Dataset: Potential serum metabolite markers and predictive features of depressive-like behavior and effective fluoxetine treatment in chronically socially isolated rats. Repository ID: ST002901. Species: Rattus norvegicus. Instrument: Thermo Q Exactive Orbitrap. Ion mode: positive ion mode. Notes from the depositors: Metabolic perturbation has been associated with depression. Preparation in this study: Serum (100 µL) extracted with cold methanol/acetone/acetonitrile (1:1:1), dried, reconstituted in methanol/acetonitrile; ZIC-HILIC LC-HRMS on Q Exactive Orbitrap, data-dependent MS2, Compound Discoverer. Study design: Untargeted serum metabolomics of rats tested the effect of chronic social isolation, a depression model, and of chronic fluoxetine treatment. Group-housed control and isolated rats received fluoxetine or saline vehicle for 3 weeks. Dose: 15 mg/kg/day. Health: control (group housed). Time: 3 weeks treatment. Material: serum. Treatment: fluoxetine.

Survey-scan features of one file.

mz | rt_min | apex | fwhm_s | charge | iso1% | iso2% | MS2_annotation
608.463 | 9.06 | 1.7e6 | 10 | 1 | 38 | - |
544.339 | 9.11 | 1.5e8 | 13 | 1 | 31 | 5 | LPC 20:4, C28H50NO7P [M+H]+
568.338 | 9.11 | 1.7e7 | 13 | 1 | 31 | - | LPC 22:6, C30H50NO7P [M+H]+
550.386 | 9.11 | 7.1e6 | 13 | 1 | 30 | - | LPC 20:1, C28H56NO7P [M+H]+
570.355 | 9.11 | 6.2e6 | 13 | 1 | 35 | - |
184.073 | 9.11 | 4.9e6 | 13 | 1 | 4 | - | C5H15NO4P+
548.370 | 9.11 | 4.6e6 | 13 | 1 | 31 | - |
538.386 | 9.11 | 3.8e6 | 13 | 1 | 35 | - | LPC 19:0, C27H56NO7P [M+H]+
552.402 | 9.11 | 3.1e6 | 10 | 1 | 31 | - |
572.370 | 9.11 | 3.0e6 | 20 | 1 | 32 | - |
524.371 | 9.17 | 2.2e8 | 13 | 1 | 29 | 5 | LPC 18:0, C26H54NO7P [M+H]+
522.355 | 9.17 | 8.2e7 | 13 | 1 | 28 | - | LPC 18:1, C26H52NO7P [M+H]+
130.086 | 9.17 | 1.9e6 | 13 | - | - | - | C6H12NO2+
520.339 | 9.22 | 1.7e8 | 13 | 1 | 30 | - |
150.058 | 9.22 | 7.8e7 | 10 | 1 | 5 | 4 | Methionine, C5H11NO2S [M+H]+
156.072 | 9.22 | 1.7e7 | 10 | - | - | - |
510.354 | 9.22 | 1.4e7 | 17 | 1 | 26 | 5 |
104.053 | 9.22 | 3.2e6 | 10 | - | - | - | C4H10NS+
496.339 | 9.28 | 4.7e8 | 13 | 1 | 28 | 5 | LPC 16:0, C24H50NO7P [M+H]+
83.060 | 9.28 | 1.4e8 | 23 | - | - | - |
482.323 | 9.28 | 2.0e7 | 10 | 1 | 24 | 4 |
494.323 | 9.28 | 1.8e7 | 13 | 1 | 25 | - |
133.031 | 9.28 | 1.3e7 | 10 | - | - | - | C5H9O2S+
518.322 | 9.28 | 1.9e6 | 13 | 1 | 30 | - | C26H49NO7P+
468.307 | 9.33 | 1.3e7 | 13 | 1 | 22 | - | LPC 14:0, C22H46NO7P [M+H]+
81.045 | 9.33 | 7.6e6 | 20 | - | - | - |
560.333 | 9.33 | 5.0e6 | 13 | 1 | 30 | 6 |
510.391 | 9.33 | 2.1e6 | 10 | 1 | 24 | - |
508.375 | 9.39 | 9.0e6 | 10 | 1 | 28 | - |
186.112 | 9.39 | 6.9e6 | 13 | 1 | 10 | - | C9H16NO3+
104.107 | 9.39 | 4.4e6 | 20 | - | - | - |
100.075 | 9.39 | 4.3e6 | 26 | - | - | - |
248.148 | 9.39 | 3.1e6 | 13 | 1 | 10 | - | CAR 4:0;O, C11H21NO5 [M+H]+
95.060 | 9.39 | 3.1e6 | 119 | - | - | - | C5H7N2+
482.359 | 9.44 | 1.3e7 | 10 | 1 | 24 | - |
271.139 | 9.44 | 3.5e6 | 13 | - | - | - | C11H19N4O4+
536.333 | 9.44 | 1.8e6 | 13 | 1 | 31 | - |
112.050 | 9.50 | 4.8e7 | 10 | 1 | 5 | - |
244.092 | 9.50 | 2.9e7 | 10 | 1 | 10 | - |
198.097 | 9.50 | 2.2e7 | 16 | 1 | 6 | 1 |
84.064 | 9.50 | 5.2e6 | 49 | - | - | - |
177.102 | 9.50 | 2.6e6 | 10 | - | - | - |
141.065 | 9.50 | 1.9e6 | 13 | - | - | - |
163.115 | 9.55 | 2.9e6 | 13 | - | - | - |
130.086 | 9.61 | 1.2e7 | 10 | 1 | 6 | - | C6H12NO2+
148.096 | 9.61 | 7.3e6 | 13 | - | - | - | Hydroxyisoleucine, C6H13NO3 [M+H]+
261.144 | 9.61 | 5.7e6 | 16 | 1 | 12 | - | C11H21N2O5+
167.048 | 9.61 | 4.8e6 | 13 | - | - | - | C4H11N2O3S+
118.086 | 9.66 | 4.0e8 | 13 | 1 | 6 | - |
72.081 | 9.66 | 8.2e7 | 10 | 1 | 3 | - |
124.100 | 9.66 | 3.5e7 | 13 | - | - | - |
77.091 | 9.66 | 7.0e6 | 13 | - | - | - |
144.102 | 9.66 | 3.8e6 | 10 | - | - | - |
294.154 | 9.66 | 3.1e6 | 16 | 1 | 14 | - | C12H24NO7+
100.076 | 9.66 | 2.8e6 | 16 | - | - | - |
96.081 | 9.66 | 1.8e6 | 13 | - | - | - | C6H10N+
276.143 | 9.66 | 1.6e6 | 16 | 1 | 13 | - | C12H22NO6+
119.083 | 9.66 | 1.5e6 | 13 | - | - | - |
72.081 | 9.71 | 3.8e7 | 16 | 1 | 6 | - |
132.102 | 9.71 | 6.1e6 | 33 | - | - | - | C6H14NO2+
141.113 | 9.71 | 5.6e6 | 10 | 1 | 8 | - |
158.117 | 9.77 | 6.4e8 | 16 | 1 | 8 | - |
315.227 | 9.77 | 5.3e6 | 10 | 1 | 17 | - |
83.060 | 9.82 | 9.7e7 | 32 | - | - | - | C4H7N2+
713.064 | 9.82 | 7.5e6 | 13 | - | - | - |
711.067 | 9.82 | 6.2e6 | 13 | 1 | 12 | - |
715.061 | 9.82 | 5.9e6 | 13 | 1 | 9 | 54 |
709.070 | 9.82 | 3.1e6 | 13 | 1 | 12 | - |
158.123 | 9.82 | 2.2e6 | 16 | - | - | - |
157.097 | 9.88 | 2.1e7 | 13 | 1 | 7 | - |
100.075 | 9.93 | 3.6e6 | 39 | - | - | - |
144.102 | 9.99 | 6.9e8 | 16 | 1 | 7 | - |
287.195 | 9.99 | 2.5e7 | 9 | 1 | 13 | - |
131.081 | 9.99 | 5.5e6 | 13 | - | - | - | C5H11N2O2+
182.081 | 10.04 | 2.0e8 | 13 | 1 | 10 | - |
136.075 | 10.04 | 6.8e7 | 13 | 1 | 9 | - | C8H10NO+
261.180 | 10.04 | 6.3e7 | 13 | 1 | 13 | - |
165.054 | 10.04 | 3.8e7 | 13 | 1 | 10 | - | C9H9O3+
123.044 | 10.04 | 3.4e7 | 13 | 1 | 7 | - |
192.108 | 10.04 | 2.8e7 | 13 | - | - | - |
130.086 | 10.04 | 2.0e7 | 9 | 1 | 6 | - | C6H12NO2+
119.049 | 10.04 | 1.6e7 | 13 | 1 | 11 | - |
147.044 | 10.04 | 1.3e7 | 9 | 1 | 8 | - | C9H7O2+
145.099 | 10.04 | 9.7e6 | 13 | - | - | - |
118.082 | 10.04 | 8.8e6 | 19 | - | - | - |
118.065 | 10.04 | 7.9e6 | 13 | - | - | - |
119.083 | 10.04 | 5.3e6 | 19 | 1 | 6 | - |
174.084 | 10.04 | 4.3e6 | 13 | - | - | - |
130.067 | 10.04 | 3.9e6 | 13 | - | - | - |
144.095 | 10.04 | 3.6e6 | 13 | - | - | - |
121.064 | 10.04 | 2.7e6 | 13 | - | - | - | C8H9O+
118.079 | 10.04 | 2.4e6 | 19 | - | - | - |
127.075 | 10.04 | 2.1e6 | 13 | - | - | - |
91.054 | 10.04 | 1.9e6 | 13 | - | - | - |
191.104 | 10.04 | 1.7e6 | 13 | - | - | - |
118.086 | 10.09 | 1.6e9 | 13 | 1 | 0 | - |
235.164 | 10.09 | 1.1e8 | 13 | 1 | 11 | - |
119.089 | 10.09 | 9.4e7 | 13 | 1 | 2 | - |
138.055 | 10.15 | 7.1e7 | 13 | 1 | 7 | - |
198.097 | 10.15 | 6.0e6 | 10 | - | - | - |
